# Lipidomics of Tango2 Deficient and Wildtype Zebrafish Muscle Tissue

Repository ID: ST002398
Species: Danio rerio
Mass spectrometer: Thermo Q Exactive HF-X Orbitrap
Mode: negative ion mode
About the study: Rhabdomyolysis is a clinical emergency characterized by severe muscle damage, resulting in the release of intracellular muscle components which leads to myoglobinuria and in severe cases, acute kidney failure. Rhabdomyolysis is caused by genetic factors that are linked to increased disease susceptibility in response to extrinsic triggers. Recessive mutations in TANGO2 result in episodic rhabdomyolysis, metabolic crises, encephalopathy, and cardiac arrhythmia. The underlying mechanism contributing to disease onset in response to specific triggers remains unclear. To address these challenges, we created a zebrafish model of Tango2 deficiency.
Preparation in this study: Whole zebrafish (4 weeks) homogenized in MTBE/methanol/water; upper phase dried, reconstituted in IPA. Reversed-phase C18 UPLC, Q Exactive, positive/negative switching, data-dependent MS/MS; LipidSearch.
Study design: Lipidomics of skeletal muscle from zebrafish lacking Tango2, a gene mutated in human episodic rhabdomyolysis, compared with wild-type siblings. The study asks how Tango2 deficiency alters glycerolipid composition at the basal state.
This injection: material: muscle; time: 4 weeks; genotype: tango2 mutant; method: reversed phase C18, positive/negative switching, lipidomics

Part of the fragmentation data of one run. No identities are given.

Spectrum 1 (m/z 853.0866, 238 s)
{"x": [213.0147,301.7100,383.0114,684.6984,853.0927],
 "intensity": [16,18,13,12,100]}

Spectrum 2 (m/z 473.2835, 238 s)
{"x": [57.0335,205.1594,218.9816,432.9999,452.9908,457.2543,460.3450,473.2835],
 "intensity": [1,5,4,1,2,2,1,100]}

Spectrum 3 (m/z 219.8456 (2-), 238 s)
{"x": [60.9259,125.8720,129.8664,159.8934,160.8416,161.8568,184.8756,201.8348,201.8789,202.8875,219.8454],
 "intensity": [1,1,2,1,37,1,1,3,1,1,100]}

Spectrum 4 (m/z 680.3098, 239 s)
{"x": [80.9680,125.8726,126.8802,196.8865,211.1307,218.9268,301.6971,356.9174,403.0903,452.0373,680.3069],
 "intensity": [5,11,48,7,7,29,7,7,100,12,54]}

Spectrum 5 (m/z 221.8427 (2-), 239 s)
{"x": [127.8696,154.0609,154.9919,162.8386,176.8365,184.8757,186.8730,194.0425,202.8870,203.8312,204.8839,218.9269,219.8456,221.8425],
 "intensity": [1,1,1,51,1,1,1,1,1,2,1,1,1,100]}

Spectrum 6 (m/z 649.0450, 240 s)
{"x": [60.0523,75.0897,92.8662,175.9539,213.0146,347.0092,367.0206,387.0265,434.0237,435.0238,511.0235,580.0477,629.0432,649.0464],
 "intensity": [1,1,1,1,3,2,3,2,1,18,2,2,4,100]}

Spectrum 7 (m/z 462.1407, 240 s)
{"x": [78.9581,125.8725,126.8801,140.0112,157.8630,160.8415,181.8976,184.8763,196.0380,202.8872,215.7589,265.2547,403.0903,462.1384],
 "intensity": [16,29,32,9,5,52,5,11,13,27,6,8,100,32]}

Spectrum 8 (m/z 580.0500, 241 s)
{"x": [95.1216,95.1288,295.2658,347.0322,367.0356,491.0448,559.0361,560.0469,580.0500],
 "intensity": [1,1,3,1,8,2,2,1,100]}

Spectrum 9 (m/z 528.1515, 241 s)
{"x": [60.9287,125.8725,126.8804,127.8698,128.8773,141.8672,155.8835,157.8624,159.8785,168.8917,215.0348,215.0597,455.1220,528.1486],
 "intensity": [5,59,33,7,3,10,8,15,3,7,6,27,100,3]}

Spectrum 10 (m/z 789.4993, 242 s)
{"x": [60.9205,60.9236,60.9840,183.8964,275.2027,301.7052,422.3871,513.2913,702.6702,789.5049],
 "intensity": [26,20,13,13,98,32,16,16,21,100]}

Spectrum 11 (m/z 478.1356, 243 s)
{"x": [78.9581,125.8724,126.8802,127.8696,141.8676,155.8833,157.8624,159.8783,168.8914,174.8123,196.0378,281.2491,301.7028,405.1063],
 "intensity": [5,40,15,2,7,6,9,2,6,2,5,100,2,86]}

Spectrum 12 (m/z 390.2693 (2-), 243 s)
{"x": [51.7548,60.7078,79.9562,80.9640,106.9797,162.8384,216.3179,370.9932,390.2691,414.5111],
 "intensity": [1,3,4,2,4,2,14,3,100,2]}

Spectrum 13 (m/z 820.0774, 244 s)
{"x": [60.8058,66.8782,87.4060,139.3355,160.5712,215.4948,215.5195,258.7908,301.6598,400.5294,820.0786],
 "intensity": [20,9,9,7,7,100,10,8,17,9,49]}

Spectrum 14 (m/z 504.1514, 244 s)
{"x": [60.9246,125.8724,126.8805,127.8693,128.8776,141.8671,155.8831,157.8627,159.8772,168.8915,279.2343,307.2646,395.1045,431.1216],
 "intensity": [6,55,27,8,4,8,6,16,4,7,6,13,5,100]}

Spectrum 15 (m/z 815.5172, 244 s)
{"x": [96.9588,112.8493,134.9055,215.9220,215.9423,301.2182,815.5096],
 "intensity": [10,8,8,9,100,30,33]}

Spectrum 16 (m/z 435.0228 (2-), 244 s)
{"x": [60.7444,74.2459,78.9580,152.9955,215.9169,215.9422,276.3528,301.6576,327.0088,347.0120,374.9902,395.0063,415.0233,435.0231],
 "intensity": [1,1,1,7,1,4,1,1,2,2,1,1,3,100]}

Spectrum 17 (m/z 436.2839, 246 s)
{"x": [60.9261,78.9580,140.0110,152.9938,158.8462,158.9497,160.8410,196.0379,239.2139,239.2381,328.0081,348.0132,375.2296,436.2840],
 "intensity": [6,83,56,10,100,4,5,77,3,51,4,4,6,87]}

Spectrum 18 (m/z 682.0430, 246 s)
{"x": [143.0099,155.8783,213.0147,218.1487,218.1756,239.0095,405.0873,411.1087,453.0338,462.8775,650.0526,682.0422],
 "intensity": [20,4,40,14,10,8,9,4,100,4,11,46]}

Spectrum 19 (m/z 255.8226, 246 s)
{"x": [60.9251,201.8349,217.8496,219.8454,255.8225],
 "intensity": [1,2,2,100,2]}

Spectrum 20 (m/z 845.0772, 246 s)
{"x": [60.9240,60.9269,176.9655,702.0735,845.0762],
 "intensity": [76,100,59,78,70]}

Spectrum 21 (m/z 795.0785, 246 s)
{"x": [60.9227,77.9859,109.9581,116.8576,169.1059,279.2345,280.2355,702.0759,795.0742],
 "intensity": [84,31,35,32,31,73,59,63,100]}

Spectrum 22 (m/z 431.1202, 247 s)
{"x": [60.9254,78.9582,125.8726,126.8805,152.9960,173.0582,187.0977,199.0374,231.0101,231.0753,370.9906,390.9993,411.0011,431.1206],
 "intensity": [16,7,18,55,6,39,10,55,7,70,9,17,28,100]}

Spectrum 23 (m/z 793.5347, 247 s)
{"x": [57.0862,89.0745,217.0147,261.8529,279.2332,422.9496,574.3917,657.8167,659.5198,793.5295],
 "intensity": [8,8,69,9,100,10,9,9,9,42]}

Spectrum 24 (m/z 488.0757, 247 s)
{"x": [73.0396,125.8722,126.8802,160.8416,162.8393,259.1070,260.1110,453.1086,488.0756],
 "intensity": [3,3,1,100,1,2,1,2,20]}

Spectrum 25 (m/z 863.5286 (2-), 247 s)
{"x": [122.7887,146.0142,157.3188,174.1478,435.0190,650.0540,701.9143,1638.4178],
 "intensity": [29,30,33,29,100,55,43,32]}

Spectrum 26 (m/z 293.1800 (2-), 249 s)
{"x": [53.9415,60.5724,69.7629,82.4379,92.9944,96.9591,97.2987,164.8351,219.0799,244.9835,252.9876,272.9988,293.1797],
 "intensity": [1,1,1,1,1,51,1,1,3,1,3,3,100]}

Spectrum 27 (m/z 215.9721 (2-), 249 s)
{"x": [50.6327,60.9220,65.4251,91.4799,105.0606,111.1122,111.5148,125.8724,126.8808,157.8624,170.8701,172.9926,184.8597,231.3722],
 "intensity": [2,4,2,2,2,2,2,100,7,30,3,3,2,2]}

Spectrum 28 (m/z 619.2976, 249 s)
{"x": [65.8875,78.9580,118.8966,126.8346,205.1605,267.1161,351.1737,448.4129,473.9788,619.2962],
 "intensity": [5,54,4,5,9,14,61,5,5,100]}

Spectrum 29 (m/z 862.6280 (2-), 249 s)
{"x": [60.9208,60.9239,67.8847,186.2456,188.8387,213.0147,409.8145,435.0179,701.8656],
 "intensity": [95,51,53,42,40,100,53,49,49]}

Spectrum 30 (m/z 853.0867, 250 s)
{"x": [175.8484,211.8840,213.0138,218.9706,218.9951,422.0622,540.3824,586.1872,853.0875],
 "intensity": [10,9,15,17,26,11,13,10,100]}

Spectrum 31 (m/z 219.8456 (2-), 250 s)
{"x": [125.8719,129.8665,160.8416,166.8658,184.8758,201.8345,201.8796,202.8865,219.8455,237.8556],
 "intensity": [1,1,18,1,1,3,1,2,100,1]}

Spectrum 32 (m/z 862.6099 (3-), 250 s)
{"x": [218.9158,218.9401,435.0198],
 "intensity": [79,100,61]}

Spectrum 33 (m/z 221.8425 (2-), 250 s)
{"x": [60.7781,127.8695,154.9915,162.8386,176.8369,186.8723,202.8870,203.8320,203.8762,204.8829,215.6652,215.6915,219.8454,221.8425],
 "intensity": [1,1,1,25,2,1,1,2,1,1,3,2,1,100]}

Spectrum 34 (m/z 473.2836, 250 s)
{"x": [55.0605,140.9299,144.8714,146.8676,162.8931,205.1599,336.0596,376.2427,452.9888,473.2835],
 "intensity": [2,2,5,4,8,4,2,2,3,100]}

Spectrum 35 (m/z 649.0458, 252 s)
{"x": [145.1918,213.0148,219.0035,347.0124,347.7502,367.0204,396.1858,435.0238,629.0377,649.0458],
 "intensity": [2,3,8,2,2,2,2,19,4,100]}

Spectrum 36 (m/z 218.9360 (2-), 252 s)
{"x": [129.8668,132.9897,154.9911,160.8416,170.9868,174.9897,175.0368,178.9922,190.9918,198.9818,199.0009,201.8346,202.8865,215.5294],
 "intensity": [9,8,6,100,11,23,9,14,8,13,17,11,6,40]}

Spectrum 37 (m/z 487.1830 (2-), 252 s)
{"x": [60.7905,73.0398,79.8052,125.6909,125.8723,126.8805,158.8465,158.9506,160.8416,215.5843,259.1073,289.2962,453.1061,487.1834],
 "intensity": [2,9,1,1,2,1,9,3,100,13,14,2,3,10]}

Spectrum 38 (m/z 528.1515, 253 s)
{"x": [125.8724,126.8802,127.8679,141.8671,155.8827,157.8624,159.8780,168.8914,215.1714,215.1980,234.9337,263.1558,455.1223],
 "intensity": [61,37,2,12,9,14,4,7,17,11,2,2,100]}

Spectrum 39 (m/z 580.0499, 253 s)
{"x": [66.9659,154.8891,219.0976,295.2658,347.0283,367.0352,491.0425,559.0402,560.0447,580.0499],
 "intensity": [1,1,4,1,1,10,2,2,2,100]}

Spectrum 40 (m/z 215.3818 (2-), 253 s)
{"x": [125.8724,126.8805,127.8702,128.9954,153.1280,157.8626,166.9928,170.8706,182.8589,194.9879,195.0066,197.1181,219.0950,219.1210],
 "intensity": [100,6,3,4,4,31,9,4,9,19,4,3,5,4]}

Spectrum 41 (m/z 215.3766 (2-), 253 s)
{"x": [60.8664,122.8932,125.8725,126.8804,128.9949,153.1275,157.8624,159.0423,166.9917,170.8698,182.8600,194.9871,195.0066,197.1176],
 "intensity": [5,3,100,7,6,5,28,4,12,3,9,18,5,3]}

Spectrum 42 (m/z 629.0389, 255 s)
{"x": [106.9961,112.0797,379.7711,489.3122,545.9302,609.0218,629.0393],
 "intensity": [1,2,2,2,2,2,100]}

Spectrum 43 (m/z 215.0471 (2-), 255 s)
{"x": [60.8092,122.8937,125.8724,126.8800,128.9947,153.1279,157.8625,159.0419,166.9921,171.1015,182.8585,194.9873,195.0067,197.1179],
 "intensity": [5,4,100,7,8,6,25,5,18,6,16,30,9,5]}

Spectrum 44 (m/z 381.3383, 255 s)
{"x": [56.0405,96.9590,154.0526,175.0743,208.0762,240.0657,300.9960,301.7027,320.9957,340.9808,361.0023,381.3381],
 "intensity": [1,5,2,1,2,2,1,1,2,5,1,100]}

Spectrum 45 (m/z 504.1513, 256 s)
{"x": [125.8725,126.8802,127.8693,141.8673,155.8832,157.8624,162.8390,168.8914,196.8885,219.1067,279.2326,307.2654,431.1223,504.1536],
 "intensity": [49,23,6,9,7,12,4,7,3,13,6,8,100,5]}

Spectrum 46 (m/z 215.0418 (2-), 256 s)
{"x": [60.9249,116.9947,125.8724,126.8803,128.9949,157.8628,159.0424,166.9924,167.0088,171.1018,182.8579,194.9873,195.0063,197.1180],
 "intensity": [14,7,100,9,12,28,6,29,7,7,31,40,11,7]}

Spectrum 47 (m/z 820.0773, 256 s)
{"x": [60.9254,98.1341,124.8925,125.9868,183.1549,310.0100,313.7751,364.0115,570.8629,696.0175,702.1208,820.0762],
 "intensity": [41,14,16,13,13,14,14,17,17,14,29,100]}

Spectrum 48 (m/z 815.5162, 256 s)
{"x": [75.9438,79.9425,157.8660,257.2264,301.2177,513.2877,815.5114],
 "intensity": [17,18,19,27,81,43,100]}

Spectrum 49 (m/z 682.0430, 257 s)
{"x": [143.0108,209.0084,213.0141,215.7482,229.0095,278.9483,323.2993,423.0925,424.7192,453.0334,650.0547,682.0451],
 "intensity": [15,3,31,30,4,3,3,3,3,100,7,64]}

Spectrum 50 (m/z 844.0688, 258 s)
{"x": [306.3824,425.7220,470.5391,541.1968],
 "intensity": [100,72,80,74]}

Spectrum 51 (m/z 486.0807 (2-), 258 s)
{"x": [60.7393,83.2409,96.2493,123.8767,158.8462,160.8402,185.1010,196.0373,215.9973,216.0228,219.8459,288.2931,289.2965,486.0804],
 "intensity": [4,3,3,3,100,3,3,4,22,5,4,21,8,20]}

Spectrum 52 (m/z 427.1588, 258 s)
{"x": [80.9642,99.9249,100.9324,115.9200,116.9277,137.0569,160.8412,162.8385,189.9830,211.1463,215.9956,230.8580,386.9954,406.9568],
 "intensity": [20,96,47,61,42,9,30,30,9,9,100,9,14,15]}

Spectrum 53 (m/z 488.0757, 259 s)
{"x": [125.8727,126.8801,160.8416,219.0080,453.1067,488.0756],
 "intensity": [3,2,100,2,3,18]}

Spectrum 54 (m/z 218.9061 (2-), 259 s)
{"x": [60.9233,60.9266,129.8665,132.9900,160.8416,170.9872,174.9891,175.0372,178.9932,190.9923,198.9817,198.9995,201.8347,202.8852],
 "intensity": [7,6,9,6,100,12,23,6,19,13,16,23,12,5]}

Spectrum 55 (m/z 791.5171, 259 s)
{"x": [79.8768,138.0412,218.1498,218.1763,277.2181,316.7201,335.7028,513.2897,791.5117],
 "intensity": [9,8,35,20,100,10,11,17,79]}

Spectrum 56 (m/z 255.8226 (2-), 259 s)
{"x": [112.9846,201.8355,217.8494,218.1513,219.8454,255.8227],
 "intensity": [1,2,2,2,100,2]}

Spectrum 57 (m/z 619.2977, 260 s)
{"x": [51.9156,78.9581,145.0065,162.8388,205.1595,267.1167,285.1282,351.1738,448.3179,619.2967],
 "intensity": [2,58,3,3,11,21,5,59,3,100]}

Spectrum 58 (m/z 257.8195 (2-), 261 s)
{"x": [60.7473,203.8318,215.9309,215.9579,219.8455,221.8425,257.8187],
 "intensity": [2,2,4,3,48,100,2]}

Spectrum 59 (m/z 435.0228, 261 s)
{"x": [78.9581,125.9291,152.9946,215.9288,228.1507,327.0049,347.0120,374.9888,394.2820,394.9982,415.0108,435.0233],
 "intensity": [1,1,4,5,1,2,2,1,1,1,2,100]}

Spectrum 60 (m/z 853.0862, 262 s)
{"x": [213.0133,218.9774,220.1842,226.2449,337.2139,439.8529,464.0745,531.6186,697.2749,731.5523,853.0941],
 "intensity": [12,46,11,13,13,13,12,13,16,13,100]}

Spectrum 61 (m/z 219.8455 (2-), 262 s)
{"x": [125.8721,129.8663,159.8936,160.8416,166.8656,184.8762,201.8352,201.8807,202.8869,219.8455],
 "intensity": [1,1,1,19,1,1,3,1,2,100]}

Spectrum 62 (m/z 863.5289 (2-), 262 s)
{"x": [119.8180,158.4666,215.1377,215.5628,367.0161,435.0156,649.0389,682.0495],
 "intensity": [6,7,100,7,9,26,10,8]}

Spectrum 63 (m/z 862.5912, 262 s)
{"x": [60.9216,81.8750,156.1284,213.0140,385.3036,584.8804,668.3377,702.7473],
 "intensity": [92,34,41,100,44,41,39,70]}

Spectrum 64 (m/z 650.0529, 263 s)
{"x": [81.1147,144.9371,213.0143,348.0180,435.0253,436.0262,650.0501],
 "intensity": [4,4,16,5,7,8,100]}

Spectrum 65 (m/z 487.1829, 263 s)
{"x": [73.0397,85.0396,125.8726,132.0275,158.8464,158.9510,160.8416,162.8392,173.0586,242.9455,259.1068,364.9553,453.1052,487.1828],
 "intensity": [24,3,3,2,7,3,100,3,5,2,32,2,3,16]}

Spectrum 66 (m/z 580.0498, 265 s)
{"x": [219.1196,347.0308,367.0349,491.0434,559.0394,559.7884,560.0429,580.0501],
 "intensity": [2,1,8,1,2,1,2,100]}

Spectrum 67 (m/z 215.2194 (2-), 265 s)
{"x": [116.9951,122.8927,125.8725,126.8803,128.9949,157.8626,164.9956,166.9923,170.8706,182.8597,186.8973,194.9873,195.0067,218.9347],
 "intensity": [3,4,100,7,5,30,2,12,4,11,4,17,5,9]}

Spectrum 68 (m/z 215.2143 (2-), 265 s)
{"x": [60.5725,116.9949,125.8724,126.8800,128.9947,157.8625,159.0421,166.9924,170.8707,171.1009,182.8595,194.9877,195.0061,219.1004],
 "intensity": [3,3,100,6,4,29,4,11,3,3,8,17,3,6]}

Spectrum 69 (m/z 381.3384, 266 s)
{"x": [96.9589,126.8800,127.8695,154.0529,208.0753,240.0661,300.9895,320.9950,340.9873,360.9953,381.3382],
 "intensity": [3,1,1,1,1,1,1,1,1,1,100]}

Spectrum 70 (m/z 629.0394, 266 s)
{"x": [142.1744,162.8380,219.0901,251.1503,551.3803,574.9376,602.5870,624.4006,629.0396],
 "intensity": [2,2,6,2,2,2,2,2,100]}

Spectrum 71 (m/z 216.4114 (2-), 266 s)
{"x": [60.9240,61.9874,125.8724,126.8803,133.0452,145.0267,156.8944,157.8624,170.8710,172.9920,176.9966,197.0029,219.0313,219.0691],
 "intensity": [2,4,100,10,2,6,3,26,4,17,3,4,2,5]}

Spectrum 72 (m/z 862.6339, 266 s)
{"x": [60.9217,68.9660,213.0145,225.0697,329.7868,701.4953],
 "intensity": [100,37,84,34,39,66]}

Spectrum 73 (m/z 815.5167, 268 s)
{"x": [96.9586,130.0004,141.8360,164.2043,257.2278,301.2174,301.7060,449.4176,513.2883,808.3695,815.5163],
 "intensity": [5,4,3,3,8,36,8,4,15,4,100]}

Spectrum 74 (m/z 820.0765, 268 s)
{"x": [60.5852,218.6835,418.3938,820.0764],
 "intensity": [16,68,15,100]}

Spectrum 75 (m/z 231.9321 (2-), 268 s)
{"x": [99.9248,100.9331,115.9197,116.9275,127.8694,129.9359,142.9435,143.9516,144.9234,159.8600,175.9416,186.9335,187.9418,215.6873],
 "intensity": [89,31,53,41,100,31,40,43,26,32,86,45,52,71]}

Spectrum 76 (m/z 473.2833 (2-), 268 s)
{"x": [56.8663,59.5622,60.7786,82.4477,123.9451,125.8717,160.8412,164.8351,205.1600,215.6642,219.8451,392.9779,452.9812,473.2832],
 "intensity": [2,2,4,2,3,4,3,4,3,26,3,4,3,100]}

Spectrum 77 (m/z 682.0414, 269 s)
{"x": [143.0109,200.8127,213.0140,215.7507,228.8253,229.0093,258.7113,294.0094,453.0339,485.8430,650.0518,682.0424],
 "intensity": [16,5,39,36,4,7,4,4,100,5,11,44]}

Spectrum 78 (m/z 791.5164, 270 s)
{"x": [96.9592,97.8557,218.1633,277.2177,483.1302,513.2903,791.5184],
 "intensity": [4,2,14,100,3,9,44]}

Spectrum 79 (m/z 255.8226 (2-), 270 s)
{"x": [201.8343,217.8498,219.0117,219.8455,255.8208],
 "intensity": [2,2,1,100,2]}

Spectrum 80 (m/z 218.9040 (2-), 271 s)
{"x": [60.7262,129.8661,160.8416,170.9868,174.9896,175.0375,178.9920,184.8777,190.9923,198.9811,198.9996,201.8342,202.8877,216.1285],
 "intensity": [12,14,100,17,42,17,28,11,18,29,32,24,11,47]}

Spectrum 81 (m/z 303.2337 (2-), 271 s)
{"x": [59.0128,60.6400,125.8725,205.1969,216.9882,217.3425,242.9879,254.9861,259.2441,262.9933,282.9794,283.0080,301.6628,303.2333],
 "intensity": [10,3,4,2,4,13,2,4,12,5,5,3,4,100]}

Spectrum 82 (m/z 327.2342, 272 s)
{"x": [59.0128,62.9392,99.9245,116.9276,219.0124,233.2518,240.9896,278.9889,283.2424,286.9902,307.0004,327.2345],
 "intensity": [14,6,11,24,24,7,9,8,20,34,100,37]}

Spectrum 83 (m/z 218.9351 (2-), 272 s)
{"x": [129.8666,132.9903,160.8416,170.9866,174.9895,175.0371,178.9927,184.8762,190.9912,198.9814,198.9996,201.8356,201.8788,202.8866],
 "intensity": [6,7,100,11,29,7,18,8,7,15,25,17,6,6]}

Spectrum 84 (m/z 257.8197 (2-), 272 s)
{"x": [60.7637,203.8313,215.7871,215.8138,219.8454,221.8425,257.8200],
 "intensity": [1,1,2,3,47,100,2]}

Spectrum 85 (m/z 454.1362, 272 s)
{"x": [59.0127,125.8725,126.8802,141.8676,155.8833,157.8624,159.8779,162.8387,168.8911,215.7865,215.8114,381.1064,454.1350],
 "intensity": [3,42,16,9,6,11,2,5,8,14,2,100,4]}

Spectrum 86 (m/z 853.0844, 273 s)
{"x": [62.9084,190.1205,213.0144,218.9905,853.0886],
 "intensity": [11,12,17,49,100]}

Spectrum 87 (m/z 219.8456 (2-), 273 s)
{"x": [60.8949,129.8664,160.8416,166.8659,184.8762,201.8349,201.8800,202.8876,215.1339,219.8454],
 "intensity": [1,2,14,1,1,3,1,1,4,100]}

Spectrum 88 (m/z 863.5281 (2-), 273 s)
{"x": [122.9770,215.6360,228.7662,367.0134,435.0184,477.6349,623.5605,650.0497,677.1229,1274.5352],
 "intensity": [8,100,8,11,28,8,9,12,10,9]}

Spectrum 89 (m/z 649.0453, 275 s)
{"x": [107.8471,213.0149,327.0085,347.0122,435.0223,580.0477,629.0383,649.0460],
 "intensity": [1,4,2,2,19,2,3,100]}

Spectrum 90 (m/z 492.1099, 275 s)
{"x": [125.8723,127.8691,143.8645,162.8387,164.8353,184.8760,202.8876,220.8533,295.2629,298.8607,381.1032,383.1036,456.1317,472.0314],
 "intensity": [30,45,10,16,66,10,9,85,44,8,49,100,58,13]}

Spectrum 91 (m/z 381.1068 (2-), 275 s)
{"x": [96.9592,125.8725,126.8803,128.8765,154.0525,157.8614,208.0741,215.5764,240.0637,255.2316,320.9938,340.9793,360.9872,381.1024],
 "intensity": [7,18,58,2,3,3,5,15,3,2,3,5,3,100]}
